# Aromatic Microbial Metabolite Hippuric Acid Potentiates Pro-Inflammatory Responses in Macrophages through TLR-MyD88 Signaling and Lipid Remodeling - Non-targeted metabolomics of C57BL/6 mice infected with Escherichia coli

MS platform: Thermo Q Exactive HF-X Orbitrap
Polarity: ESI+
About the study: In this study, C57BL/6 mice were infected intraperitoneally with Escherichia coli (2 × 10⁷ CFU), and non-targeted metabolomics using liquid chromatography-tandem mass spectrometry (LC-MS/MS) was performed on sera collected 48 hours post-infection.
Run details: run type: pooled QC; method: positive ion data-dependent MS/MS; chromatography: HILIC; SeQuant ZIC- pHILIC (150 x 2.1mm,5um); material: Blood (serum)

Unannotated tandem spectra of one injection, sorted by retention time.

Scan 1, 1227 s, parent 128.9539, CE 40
peak_mz	RelativeIntensity
128.954	100
91.647	9
79.148	9
76.252	11
62.982	14

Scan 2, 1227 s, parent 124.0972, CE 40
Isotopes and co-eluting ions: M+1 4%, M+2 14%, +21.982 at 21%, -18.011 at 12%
peak_mz	RelativeIntensity
83.061	100

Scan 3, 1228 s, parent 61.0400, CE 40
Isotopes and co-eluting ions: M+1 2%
peak_mz	RelativeIntensity
61.040	100
59.194	1
59.084	1
59.023	1
58.768	1
55.753	1
55.317	1
54.968	1
54.170	1
52.542	2
52.243	2
51.614	1
50.836	1
50.570	1

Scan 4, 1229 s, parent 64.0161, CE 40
peak_mz	RelativeIntensity
60.458	100
59.304	79
53.885	84
53.137	92

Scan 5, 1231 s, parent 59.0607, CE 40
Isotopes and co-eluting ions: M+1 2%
peak_mz	RelativeIntensity
59.061	100
59.050	13

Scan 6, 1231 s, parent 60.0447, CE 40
peak_mz	RelativeIntensity
60.081	30
60.056	70
60.045	100
59.637	5

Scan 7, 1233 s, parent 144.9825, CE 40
peak_mz	RelativeIntensity
123.840	33
121.966	100
101.325	35
64.254	39
56.460	33

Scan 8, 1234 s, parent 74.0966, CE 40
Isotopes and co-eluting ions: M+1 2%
peak_mz	RelativeIntensity
74.097	100
56.050	4

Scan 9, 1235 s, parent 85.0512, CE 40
peak_mz	RelativeIntensity
85.051	100
68.025	81
60.055	18

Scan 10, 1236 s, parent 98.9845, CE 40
peak_mz	RelativeIntensity
98.984	100
95.122	3
82.877	2
82.065	3

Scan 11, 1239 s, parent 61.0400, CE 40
peak_mz	RelativeIntensity
61.040	100

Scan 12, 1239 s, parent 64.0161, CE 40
peak_mz	RelativeIntensity
56.886	100

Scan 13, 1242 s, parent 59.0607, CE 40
peak_mz	RelativeIntensity
59.061	100
56.285	2
56.104	2
53.829	2
51.587	2

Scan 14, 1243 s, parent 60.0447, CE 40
peak_mz	RelativeIntensity
60.045	100
50.764	4

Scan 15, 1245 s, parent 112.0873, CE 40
peak_mz	RelativeIntensity
112.087	91
95.061	100

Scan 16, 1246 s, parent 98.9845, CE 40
peak_mz	RelativeIntensity
99.092	12
99.056	16
99.045	3
98.985	100

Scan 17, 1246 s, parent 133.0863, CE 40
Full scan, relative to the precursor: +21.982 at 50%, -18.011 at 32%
peak_mz	RelativeIntensity
105.070	100

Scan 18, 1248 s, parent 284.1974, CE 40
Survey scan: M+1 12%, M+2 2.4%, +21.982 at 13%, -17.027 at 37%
peak_mz	RelativeIntensity
278.949	39
239.140	100
232.261	28
95.086	33
89.060	55
60.081	74
57.070	63

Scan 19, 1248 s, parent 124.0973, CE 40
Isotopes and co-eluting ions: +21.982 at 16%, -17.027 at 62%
peak_mz	RelativeIntensity
124.113	14
124.087	100
124.077	16
124.040	22

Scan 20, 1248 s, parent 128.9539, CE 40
peak_mz	RelativeIntensity
128.954	100
62.982	19

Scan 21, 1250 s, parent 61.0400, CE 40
peak_mz	RelativeIntensity
61.040	100
57.991	1

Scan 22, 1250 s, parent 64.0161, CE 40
peak_mz	RelativeIntensity
63.452	100

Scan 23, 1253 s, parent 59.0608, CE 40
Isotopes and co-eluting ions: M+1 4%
peak_mz	RelativeIntensity
59.061	100
59.050	19

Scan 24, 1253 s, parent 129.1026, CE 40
peak_mz	RelativeIntensity
129.103	93
84.044	100

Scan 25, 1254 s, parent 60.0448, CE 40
peak_mz	RelativeIntensity
60.081	17
60.056	51
60.045	100

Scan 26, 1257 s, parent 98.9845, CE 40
peak_mz	RelativeIntensity
98.984	100
82.065	3
82.029	3
81.045	3
58.899	2

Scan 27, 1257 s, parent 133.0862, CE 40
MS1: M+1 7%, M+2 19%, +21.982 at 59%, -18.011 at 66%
peak_mz	RelativeIntensity
105.070	100
98.093	61
86.942	61
56.062	59

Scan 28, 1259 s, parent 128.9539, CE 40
peak_mz	RelativeIntensity
128.954	100
93.977	16
62.982	25

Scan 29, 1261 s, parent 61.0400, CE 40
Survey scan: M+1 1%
peak_mz	RelativeIntensity
61.040	100
56.217	2
54.152	2

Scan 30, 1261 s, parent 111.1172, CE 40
peak_mz	RelativeIntensity
83.061	58
70.065	100
69.070	41
55.055	26

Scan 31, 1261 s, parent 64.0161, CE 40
peak_mz	RelativeIntensity
61.126	82
59.967	79
59.394	86
58.122	85
56.066	87
55.764	84
54.127	100
53.797	79
53.790	97
53.783	80
53.666	84
53.175	72
52.836	94

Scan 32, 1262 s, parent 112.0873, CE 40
peak_mz	RelativeIntensity
112.087	100
95.061	66
94.073	27

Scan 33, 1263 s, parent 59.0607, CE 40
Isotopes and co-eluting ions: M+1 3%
peak_mz	RelativeIntensity
59.061	100
59.050	15
59.024	2

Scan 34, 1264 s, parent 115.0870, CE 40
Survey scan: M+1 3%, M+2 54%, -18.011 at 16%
peak_mz	RelativeIntensity
115.087	100
98.067	16
98.060	89
80.058	12
72.081	65
55.086	10
55.055	25

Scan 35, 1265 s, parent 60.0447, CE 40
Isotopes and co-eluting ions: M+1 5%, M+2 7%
peak_mz	RelativeIntensity
60.045	100
50.274	4

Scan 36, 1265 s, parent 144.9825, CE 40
peak_mz	RelativeIntensity
121.967	100
118.574	35
117.070	41
96.882	34
68.674	32
58.380	34

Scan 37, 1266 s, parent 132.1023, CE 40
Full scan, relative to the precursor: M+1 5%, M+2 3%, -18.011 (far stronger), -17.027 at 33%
peak_mz	RelativeIntensity
88.076	100

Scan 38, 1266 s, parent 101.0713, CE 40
peak_mz	RelativeIntensity
101.072	61
72.502	44
60.820	41
59.061	100
58.133	37

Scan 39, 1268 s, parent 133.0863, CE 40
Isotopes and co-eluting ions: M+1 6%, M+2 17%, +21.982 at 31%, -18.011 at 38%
peak_mz	RelativeIntensity
105.070	100
86.017	47
80.045	43

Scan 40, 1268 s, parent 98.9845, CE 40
peak_mz	RelativeIntensity
98.984	100
82.065	3

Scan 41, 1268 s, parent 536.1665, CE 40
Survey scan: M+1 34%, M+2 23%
peak_mz	RelativeIntensity
503.104	13
415.037	16
344.976	15
299.062	100
281.050	10
267.001	15
239.094	11
225.042	14
167.055	47
149.045	21
102.142	10
91.057	29
90.115	11
73.047	33

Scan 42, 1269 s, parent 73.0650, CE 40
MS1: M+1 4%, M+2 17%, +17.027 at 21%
peak_mz	RelativeIntensity
73.065	100

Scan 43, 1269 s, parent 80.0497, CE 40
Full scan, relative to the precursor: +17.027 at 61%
peak_mz	RelativeIntensity
80.050	100
74.060	3
72.763	4
67.408	3
62.165	3
53.039	3

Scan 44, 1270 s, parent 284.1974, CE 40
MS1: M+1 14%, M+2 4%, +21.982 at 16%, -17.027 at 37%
peak_mz	RelativeIntensity
278.949	47
257.035	35
239.141	100
190.920	30
110.950	26
89.060	67
72.966	33
60.081	39
57.070	33

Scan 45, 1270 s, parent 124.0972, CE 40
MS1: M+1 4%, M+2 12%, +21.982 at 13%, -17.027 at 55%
peak_mz	RelativeIntensity
107.061	84
96.081	70
83.060	100
73.048	72
69.892	83

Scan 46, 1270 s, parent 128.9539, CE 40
peak_mz	RelativeIntensity
128.954	100
70.065	21
60.906	14

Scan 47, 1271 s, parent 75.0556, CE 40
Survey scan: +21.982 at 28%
peak_mz	RelativeIntensity
75.056	53
69.884	9
58.029	100

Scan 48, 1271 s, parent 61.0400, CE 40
peak_mz	RelativeIntensity
61.040	100
54.857	2

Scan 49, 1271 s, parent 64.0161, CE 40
peak_mz	RelativeIntensity
61.797	89
61.546	75
61.086	77
59.764	96
59.647	75
59.189	85
58.485	77
57.036	75
54.547	100
53.303	95
52.066	83
51.084	83
50.861	78
50.703	77

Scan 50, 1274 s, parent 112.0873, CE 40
peak_mz	RelativeIntensity
112.087	100
95.061	77

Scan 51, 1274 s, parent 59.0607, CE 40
peak_mz	RelativeIntensity
59.061	100
57.220	2
56.983	2
55.761	2
54.289	2
53.483	2

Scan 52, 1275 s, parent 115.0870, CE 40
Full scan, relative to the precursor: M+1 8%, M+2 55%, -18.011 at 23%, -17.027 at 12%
peak_mz	RelativeIntensity
115.087	96
98.060	100
97.995	12
83.933	10
80.058	11
72.081	49
69.070	11
55.055	16
51.997	9

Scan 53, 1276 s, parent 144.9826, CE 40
peak_mz	RelativeIntensity
141.058	36
121.966	100
96.050	33
92.925	33
72.007	34
54.065	40

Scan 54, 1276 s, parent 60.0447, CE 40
peak_mz	RelativeIntensity
60.045	100
56.073	4
50.959	4

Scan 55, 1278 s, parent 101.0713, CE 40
peak_mz	RelativeIntensity
90.676	42
72.682	35
59.061	100
54.619	40

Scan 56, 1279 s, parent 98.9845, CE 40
peak_mz	RelativeIntensity
99.092	9
99.056	18
98.984	100

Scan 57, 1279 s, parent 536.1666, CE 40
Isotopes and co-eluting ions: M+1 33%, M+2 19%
peak_mz	RelativeIntensity
503.101	13
415.034	17
344.976	17
304.207	11
299.063	100
283.031	12
281.051	10
197.049	8
194.150	9
167.056	33
149.045	23
91.057	14
73.047	31

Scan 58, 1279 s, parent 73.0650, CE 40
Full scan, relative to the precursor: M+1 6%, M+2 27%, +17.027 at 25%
peak_mz	RelativeIntensity
73.065	100
72.312	4

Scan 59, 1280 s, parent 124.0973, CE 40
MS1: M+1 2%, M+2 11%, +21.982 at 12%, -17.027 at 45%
peak_mz	RelativeIntensity
107.086	56
83.061	100
57.075	65
52.007	52

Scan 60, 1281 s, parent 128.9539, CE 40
peak_mz	RelativeIntensity
128.954	100
96.058	21
62.982	26

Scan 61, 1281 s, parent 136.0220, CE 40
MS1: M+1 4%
peak_mz	RelativeIntensity
136.022	100
109.011	7

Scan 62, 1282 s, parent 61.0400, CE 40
peak_mz	RelativeIntensity
61.040	100
57.539	1
56.790	2
55.761	1
55.683	1
54.561	1
54.388	1
53.670	1
52.461	1
51.513	1
51.175	1
50.990	1
50.036	1
50.020	1

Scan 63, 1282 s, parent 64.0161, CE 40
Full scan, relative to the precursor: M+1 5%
peak_mz	RelativeIntensity
54.692	100

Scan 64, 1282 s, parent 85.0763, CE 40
peak_mz	RelativeIntensity
85.076	100
68.025	40

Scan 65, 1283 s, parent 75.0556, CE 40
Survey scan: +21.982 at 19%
peak_mz	RelativeIntensity
75.055	57
62.725	8
62.504	8
58.029	100
52.272	8

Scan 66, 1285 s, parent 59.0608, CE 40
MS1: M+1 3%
peak_mz	RelativeIntensity
59.061	100
59.050	18

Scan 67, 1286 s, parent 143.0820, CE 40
peak_mz	RelativeIntensity
143.082	100
115.087	14
97.673	7
90.055	6
72.430	6
66.859	6
53.447	5

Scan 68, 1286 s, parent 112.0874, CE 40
peak_mz	RelativeIntensity
112.087	100
95.061	86

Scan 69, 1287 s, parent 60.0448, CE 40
peak_mz	RelativeIntensity
60.081	19
60.056	44
60.045	100

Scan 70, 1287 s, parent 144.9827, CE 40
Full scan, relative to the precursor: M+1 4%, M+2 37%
peak_mz	RelativeIntensity
121.967	100
58.928	34
55.537	36
55.444	37

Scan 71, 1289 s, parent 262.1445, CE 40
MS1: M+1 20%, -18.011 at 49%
peak_mz	RelativeIntensity
262.146	100
244.133	11
234.148	7
218.083	5
216.139	24
187.112	11
147.114	6
145.102	10
131.086	9
91.055	40

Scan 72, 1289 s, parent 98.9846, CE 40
peak_mz	RelativeIntensity
98.985	100
82.065	3

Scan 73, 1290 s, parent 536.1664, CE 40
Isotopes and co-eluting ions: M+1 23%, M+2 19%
peak_mz	RelativeIntensity
503.110	11
426.079	10
415.033	16
373.318	12
359.031	11
344.978	13
299.063	100
283.030	18
281.052	16
225.042	10
167.056	32
149.045	27
91.057	20
73.047	36

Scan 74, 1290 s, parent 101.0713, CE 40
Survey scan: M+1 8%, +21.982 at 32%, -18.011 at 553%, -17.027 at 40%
peak_mz	RelativeIntensity
101.072	54
83.116	47
70.027	41
59.061	100
55.054	44

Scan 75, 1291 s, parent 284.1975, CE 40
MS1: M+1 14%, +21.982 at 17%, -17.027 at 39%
peak_mz	RelativeIntensity
239.140	100
221.268	27
195.237	28
107.085	30
104.082	29
97.102	27
90.064	28
89.060	61
57.070	48

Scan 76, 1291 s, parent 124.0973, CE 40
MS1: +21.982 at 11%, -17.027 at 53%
peak_mz	RelativeIntensity
89.979	93
62.940	100

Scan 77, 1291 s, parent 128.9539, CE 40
peak_mz	RelativeIntensity
128.954	100
56.368	27

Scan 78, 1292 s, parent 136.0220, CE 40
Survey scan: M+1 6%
peak_mz	RelativeIntensity
136.022	100
109.011	5
72.898	1

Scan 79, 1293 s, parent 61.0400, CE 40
peak_mz	RelativeIntensity
61.040	100
55.962	2

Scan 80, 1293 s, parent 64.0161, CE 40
peak_mz	RelativeIntensity
57.135	100

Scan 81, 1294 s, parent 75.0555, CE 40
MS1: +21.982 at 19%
peak_mz	RelativeIntensity
75.056	64
58.029	100

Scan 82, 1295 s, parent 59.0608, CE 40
peak_mz	RelativeIntensity
59.061	100
55.812	2

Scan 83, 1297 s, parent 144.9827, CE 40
peak_mz	RelativeIntensity
134.317	25
121.967	100
98.573	31
85.490	32
81.408	29
53.574	28

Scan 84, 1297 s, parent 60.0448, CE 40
peak_mz	RelativeIntensity
60.081	24
60.056	52
60.045	100

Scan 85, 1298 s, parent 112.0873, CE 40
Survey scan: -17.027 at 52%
peak_mz	RelativeIntensity
112.087	100
95.061	60
84.968	34

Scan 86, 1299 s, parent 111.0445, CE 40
peak_mz	RelativeIntensity
111.045	100
83.060	59
70.065	57
69.070	41
55.055	25

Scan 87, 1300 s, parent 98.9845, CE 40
peak_mz	RelativeIntensity
98.984	100
93.942	3
86.981	3
81.045	4
56.050	3

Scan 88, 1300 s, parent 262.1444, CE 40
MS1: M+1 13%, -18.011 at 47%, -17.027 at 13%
peak_mz	RelativeIntensity
262.146	100
244.134	14
234.150	7
220.275	5
216.138	20
212.048	6
188.144	10
187.112	7
145.102	8
131.086	7
125.829	5
100.040	7
95.086	5
91.054	38

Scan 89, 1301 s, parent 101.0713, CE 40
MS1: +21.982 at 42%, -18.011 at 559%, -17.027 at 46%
peak_mz	RelativeIntensity
101.071	60
59.061	100
55.055	41

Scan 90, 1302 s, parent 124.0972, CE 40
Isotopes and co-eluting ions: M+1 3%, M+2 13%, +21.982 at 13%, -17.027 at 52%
peak_mz	RelativeIntensity
83.060	100

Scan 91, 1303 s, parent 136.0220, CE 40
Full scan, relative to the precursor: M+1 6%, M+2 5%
peak_mz	RelativeIntensity
136.022	100
119.047	1
109.011	8
